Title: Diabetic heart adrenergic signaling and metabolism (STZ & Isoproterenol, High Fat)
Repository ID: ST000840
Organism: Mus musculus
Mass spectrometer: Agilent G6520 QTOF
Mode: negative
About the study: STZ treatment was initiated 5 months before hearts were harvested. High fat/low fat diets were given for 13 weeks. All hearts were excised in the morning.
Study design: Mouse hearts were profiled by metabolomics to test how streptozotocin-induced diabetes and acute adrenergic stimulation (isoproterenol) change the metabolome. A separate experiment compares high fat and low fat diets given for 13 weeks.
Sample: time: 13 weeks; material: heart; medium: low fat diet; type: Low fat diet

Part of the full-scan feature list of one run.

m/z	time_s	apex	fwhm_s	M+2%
263.108	124	1.3e3	10	-
621.587	124	1.3e3	15	-
449.170	124	1.3e3	4	-
565.294	124	1.2e3	10	-
241.189	124	1.1e3	7	-
425.202	124	9.4e2	9	-
311.228	125	3.3e3	15	-
93.032	125	2.5e3	12	-
634.598	125	2.3e3	12	-
328.227	125	2.0e3	18	-
479.173	125	1.8e3	9	-
287.151	125	1.7e3	9	-
208.112	125	1.5e3	16	-
793.290	125	1.1e3	10	-
599.220	126	3.3e3	16	-
644.578	126	2.4e3	14	-
222.092	126	1.5e3	17	-
134.044	126	1.3e3	15	-
447.193	126	1.3e3	7	-
479.297	126	1.1e3	13	-
692.602	126	1.1e3	9	-
620.580	127	3.9e3	13	-
401.315	127	3.8e3	4	-
371.058	127	3.8e3	9	-
648.612	127	3.7e3	11	-
552.314	127	3.4e3	5	-
650.562	127	3.3e3	16	-
211.078	127	3.2e3	15	-
149.006	127	3.2e3	9	-
417.299	127	2.7e3	4	-
708.628	127	2.6e3	7	-
473.371	127	2.5e3	11	-
144.042	127	2.4e3	25	-
643.556	127	2.3e3	10	-
359.111	127	2.1e3	11	-
91.020	127	1.9e3	10	-
372.059	127	1.8e3	6	-
402.312	127	1.6e3	9	-
477.336	127	1.5e3	6	-
213.117	127	1.4e3	4	-
694.614	127	1.4e3	8	-
338.313	127	1.1e3	6	-
697.497	127	8.6e2	4	-
702.545	128	3.9e3	6	-
695.500	128	1.1e3	5	-
446.358	128	9.9e2	7	-
593.341	129	2.3e3	7	-
748.514	129	2.0e3	22	-
592.347	129	2.0e3	6	-
819.598	129	1.5e3	17	-
746.502	129	1.4e3	4	-
725.514	129	1.3e3	24	-
726.529	129	1.2e3	20	-
439.249	129	1.1e3	5	-
906.436	129	1.1e3	5	-
774.533	129	1.1e3	23	-
937.981	129	9.8e2	15	-
908.435	129	9.6e2	8	-
860.571	129	9.5e2	10	-
601.318	129	8.6e2	9	-
872.571	130	3.6e3	9	48
849.633	130	3.6e3	8	40
258.067	130	3.4e3	8	-
244.088	130	3.2e3	14	-
896.575	130	3.2e3	9	56
816.533	130	2.8e3	12	-
847.614	130	2.6e3	13	-
834.567	130	2.6e3	13	-
1009.724	130	2.2e3	9	-
820.570	130	2.1e3	11	-
698.504	130	1.9e3	11	-
778.554	130	1.9e3	14	-
447.312	130	1.7e3	13	-
449.166	130	1.7e3	12	-
601.448	130	1.6e3	4	-
724.516	130	1.5e3	18	-
523.278	130	1.4e3	13	-
1035.737	130	1.3e3	8	-
760.521	130	1.3e3	4	-
837.610	130	1.3e3	9	-
246.086	130	1.2e3	13	-
394.264	130	1.2e3	12	-
451.167	130	1.1e3	7	-
495.245	130	9.9e2	15	-
461.182	130	9.7e2	8	-
1007.705	130	9.2e2	8	-
768.527	130	8.8e2	14	-
985.722	130	8.4e2	12	-
688.585	131	2.7e3	5	-
421.293	131	2.4e3	11	-
753.536	131	2.3e3	15	-
419.282	131	2.0e3	9	-
243.055	131	1.8e3	17	-
365.238	131	1.6e3	14	-
732.523	131	1.6e3	8	-
757.533	131	1.3e3	13	-
808.559	131	9.6e2	11	-
509.345	131	9.4e2	13	-
804.562	131	9.3e2	8	-
1057.734	131	8.2e2	9	-
587.309	132	3.3e3	14	59
281.030	132	2.4e3	11	-
513.323	132	1.9e3	15	-
199.032	132	1.6e3	14	-
779.540	132	1.4e3	6	-
395.262	132	1.1e3	9	-
263.037	132	1.1e3	9	-
780.560	132	9.2e2	14	-
273.068	132	8.9e2	10	-
332.050	132	8.7e2	11	-
1018.200	132	8.5e2	9	-
718.528	132	8.2e2	4	-
828.557	132	7.7e2	12	-
1121.672	133	2.6e3	10	79
281.033	133	2.3e3	18	-
445.356	133	1.8e3	9	-
836.594	133	1.8e3	9	-
728.539	133	1.7e3	15	-
818.590	133	1.7e3	16	-
717.509	133	1.4e3	7	-
758.537	133	1.0e3	8	-
824.963	133	8.9e2	14	-
767.542	133	8.6e2	10	-
781.545	133	8.2e2	10	-
689.494	134	2.2e3	14	-
735.542	134	1.9e3	14	-
602.510	134	1.6e3	8	-
844.592	134	1.2e3	8	-
233.148	134	1.0e3	16	-
825.588	134	9.0e2	11	-
613.408	134	8.4e2	4	-
731.516	135	3.2e3	14	-
708.527	135	2.8e3	12	-
124.004	135	2.3e3	14	-
697.519	135	1.1e3	8	-
759.543	135	1.1e3	9	-
690.535	135	1.0e3	13	-
832.614	135	9.9e2	11	-
761.540	135	8.9e2	15	-
733.534	136	3.7e3	14	-
1009.983	136	1.3e3	18	-
246.083	136	1.2e3	9	-
1016.201	136	9.3e2	9	-
745.907	136	9.3e2	13	-
282.065	136	8.7e2	10	-
709.531	137	3.1e3	16	-
1159.966	137	2.2e3	16	-
818.599	137	1.4e3	10	-
120.035	137	1.2e3	32	-
701.548	137	1.2e3	9	-
760.536	137	1.1e3	7	-
737.326	137	1.1e3	13	95
280.040	137	1.0e3	12	-
877.930	137	9.7e2	19	-
1161.962	137	9.5e2	12	-
993.930	137	9.1e2	13	-
645.543	138	1.8e3	12	-
691.516	138	1.6e3	9	-
700.571	138	1.4e3	12	-
135.891	138	1.1e3	11	-
759.552	138	1.0e3	15	-
859.909	138	8.7e2	12	-
224.026	138	8.1e2	7	-
797.540	138	7.9e2	6	-
630.532	139	3.1e3	7	-
136.888	139	2.9e3	12	-
755.529	139	2.2e3	12	-
751.551	139	2.1e3	14	-
1112.961	139	1.9e3	21	-
713.557	139	1.6e3	10	-
717.519	139	1.5e3	5	-
449.322	139	1.1e3	9	-
827.557	139	1.0e3	13	-
615.881	139	1.0e3	14	-
633.524	139	8.2e2	8	-
711.549	140	3.2e3	14	-
617.507	140	2.3e3	9	-
323.070	140	2.2e3	5	-
1121.996	140	1.6e3	23	-
732.514	140	1.4e3	4	-
371.062	140	1.2e3	6	-
613.887	140	1.1e3	23	-
691.962	140	1.1e3	23	-
699.544	140	1.1e3	4	-
463.191	140	1.0e3	13	-
739.567	140	8.6e2	5	-
991.929	141	2.4e3	16	-
661.495	141	2.2e3	7	-
754.543	141	1.4e3	17	-
647.594	141	1.4e3	14	-
938.972	141	1.4e3	22	-
397.083	141	1.3e3	8	-
537.254	141	1.3e3	11	-
737.549	141	1.3e3	11	-
322.067	141	1.1e3	8	-
517.140	141	9.6e2	9	-
665.482	141	8.8e2	12	-
696.584	141	8.1e2	4	-
635.195	142	3.0e3	13	56
357.105	142	2.0e3	15	-
632.535	142	1.2e3	5	-
501.089	142	1.1e3	6	-
535.255	142	9.6e2	12	-
563.274	142	9.4e2	5	-
357.101	143	3.3e3	8	-
519.099	143	2.5e3	5	-
129.018	143	1.3e3	6	-
293.130	143	1.2e3	5	-
331.257	144	3.0e3	7	-
305.239	144	2.1e3	8	-
1171.622	144	2.1e3	4	-
465.122	144	2.1e3	7	-
647.601	144	1.9e3	8	-
266.078	144	1.7e3	4	-
309.213	144	1.7e3	9	-
329.241	144	1.6e3	4	-
727.537	144	1.6e3	12	-
476.301	144	1.4e3	9	-
511.217	144	1.3e3	11	-
212.076	144	1.2e3	6	-
146.078	144	1.1e3	5	-
621.589	144	1.0e3	13	-
631.342	145	3.4e3	4	-
1101.656	145	3.1e3	5	-
550.302	145	3.0e3	6	-
271.094	145	2.9e3	8	-
1122.644	145	2.8e3	6	-
567.316	145	2.7e3	6	-
224.064	145	2.5e3	6	-
1002.560	145	2.5e3	4	-
1074.627	145	2.2e3	6	-
1149.677	145	2.2e3	5	46
225.179	145	2.1e3	3	-
289.050	145	1.9e3	5	-
516.288	145	1.8e3	8	-
551.301	145	1.8e3	7	-
517.234	145	1.7e3	4	-
1016.572	145	1.6e3	5	-
1000.546	145	1.6e3	4	-
776.555	145	1.4e3	4	-
638.293	145	1.0e3	6	-
488.267	145	8.3e2	6	-
520.326	146	3.4e3	7	-
1004.577	146	3.1e3	6	-
518.309	146	2.9e3	8	-
990.564	146	2.8e3	6	55
607.340	146	2.8e3	5	-
574.305	146	2.6e3	5	-
478.289	146	2.6e3	7	-
1103.682	146	2.6e3	7	-
952.546	146	2.4e3	5	-
954.558	146	2.4e3	6	-
632.348	146	2.3e3	5	-
498.329	146	2.0e3	5	-
1018.592	146	1.9e3	5	-
419.246	146	1.6e3	10	-
472.315	146	1.6e3	6	-
614.299	146	1.6e3	5	-
271.220	146	1.5e3	7	-
966.556	146	1.2e3	5	-
968.574	146	1.1e3	5	-
135.044	146	1.1e3	9	-
620.333	146	8.9e2	5	-
746.498	146	8.0e2	23	-
994.593	146	8.0e2	5	-
1047.619	146	7.7e2	5	-
199.163	146	7.7e2	4	-
468.238	147	3.8e3	7	-
928.549	147	3.6e3	6	-
958.592	147	3.6e3	7	-
296.074	147	3.1e3	7	-
479.289	147	3.0e3	8	-
918.562	147	2.8e3	7	-
460.245	147	2.8e3	9	-
544.306	147	2.5e3	7	-
570.332	147	2.2e3	9	67
944.577	147	2.0e3	6	-
1105.710	147	1.9e3	5	-
267.193	147	1.9e3	5	-
957.580	147	1.7e3	7	-
972.607	147	1.5e3	6	-
942.563	147	1.3e3	7	-
970.590	147	1.3e3	6	-
444.283	147	1.1e3	6	-
451.267	147	1.1e3	10	-
239.157	147	8.0e2	8	-
241.076	148	3.5e3	9	-
946.592	148	3.4e3	7	25
596.376	148	3.3e3	5	-
1081.667	148	3.2e3	8	53
496.271	148	3.1e3	9	-
241.175	148	3.0e3	8	-
492.296	148	2.9e3	6	-
124.998	148	1.9e3	7	-
125.030	148	1.7e3	12	-
423.241	148	1.6e3	5	-
974.620	148	1.6e3	7	-
526.299	148	1.6e3	7	-
451.273	148	1.4e3	7	-
617.315	148	1.1e3	8	-
202.103	148	1.0e3	5	-
545.300	148	8.8e2	6	-
698.493	148	8.4e2	6	-
431.208	149	2.7e3	9	-
332.052	149	2.6e3	9	-
356.095	149	2.3e3	7	-
243.190	149	2.0e3	7	-
334.048	149	9.5e2	7	-
445.224	149	8.4e2	6	-
455.208	149	8.2e2	9	-
495.215	150	2.6e3	12	-
467.183	150	2.4e3	10	-
493.199	150	2.0e3	10	-
634.367	150	1.9e3	8	-
574.315	150	1.4e3	3	-
336.321	150	8.7e2	8	-
215.159	151	1.7e3	8	-
612.374	151	1.0e3	7	-
588.334	151	8.4e2	5	-
794.933	153	1.0e3	16	-
132.996	153	8.8e2	8	-
187.126	154	1.6e3	7	-
136.888	154	1.1e3	18	-
248.966	154	1.1e3	31	-
208.065	154	9.7e2	12	-
944.918	154	8.4e2	9	-
187.129	155	1.7e3	6	-
112.047	156	2.7e3	34	-
685.582	156	1.2e3	68	-
263.037	157	1.6e3	15	-
248.969	157	1.1e3	9	-
116.960	157	1.1e3	33	-
480.957	157	9.4e2	9	-
265.035	159	1.2e3	11	-
227.062	159	7.9e2	21	-
380.965	160	8.5e2	15	-
498.916	161	1.2e3	5	-
600.222	161	1.0e3	12	-
581.944	161	8.1e2	16	-
172.953	162	2.2e3	78	-
375.123	162	8.6e2	17	-
223.021	162	8.2e2	13	-
168.979	162	8.0e2	22	-
411.100	163	9.8e2	19	-
199.030	163	7.9e2	7	-
258.914	164	1.3e3	24	-
265.038	164	1.2e3	9	-
255.084	164	1.0e3	8	-
965.979	165	2.0e3	83	-
255.080	165	1.0e3	15	-
514.281	165	9.2e2	11	-
819.602	165	8.0e2	24	-
244.064	166	3.1e3	11	-
248.967	166	1.2e3	41	-
322.986	166	1.1e3	25	-
604.312	166	1.0e3	9	-
495.108	166	1.0e3	10	-
303.011	166	8.3e2	16	-
154.943	167	2.0e3	59	-
283.102	167	8.6e2	8	-
244.062	168	3.8e3	21	-
110.022	168	2.3e3	28	-
282.035	168	1.8e3	21	-
141.013	168	1.2e3	89	-
302.059	169	2.2e3	34	-
301.014	169	1.9e3	20	-
266.081	169	1.0e3	11	-
208.113	170	2.3e3	26	-
157.118	171	9.3e2	21	-
200.051	172	1.7e3	29	-
326.102	172	1.6e3	30	-
601.218	172	1.0e3	9	-
599.219	173	2.9e3	77	-
582.352	173	2.0e3	12	-
548.263	173	9.0e2	12	-
465.325	173	8.9e2	8	-
152.031	173	8.0e2	22	-
640.183	174	2.1e3	12	79
1071.523	175	4.0e3	10	50
600.213	175	2.7e3	21	-
578.240	175	1.6e3	13	-
606.267	175	1.5e3	10	-
309.214	175	8.3e2	10	-
304.057	175	8.0e2	14	-
598.199	176	2.8e3	15	-
214.043	176	1.8e3	13	-
530.297	176	1.3e3	20	-
1087.500	176	9.9e2	9	-
330.246	176	9.5e2	9	-
706.617	176	7.9e2	55	-
329.241	177	2.5e3	9	-
1047.530	177	1.7e3	9	-
304.228	177	1.1e3	13	-
558.227	178	3.8e3	16	72
968.471	178	1.2e3	6	-
300.193	178	1.0e3	11	-
987.560	178	8.4e2	9	-
227.196	178	8.1e2	31	-
341.173	178	7.9e2	6	-
522.251	179	2.7e3	17	-
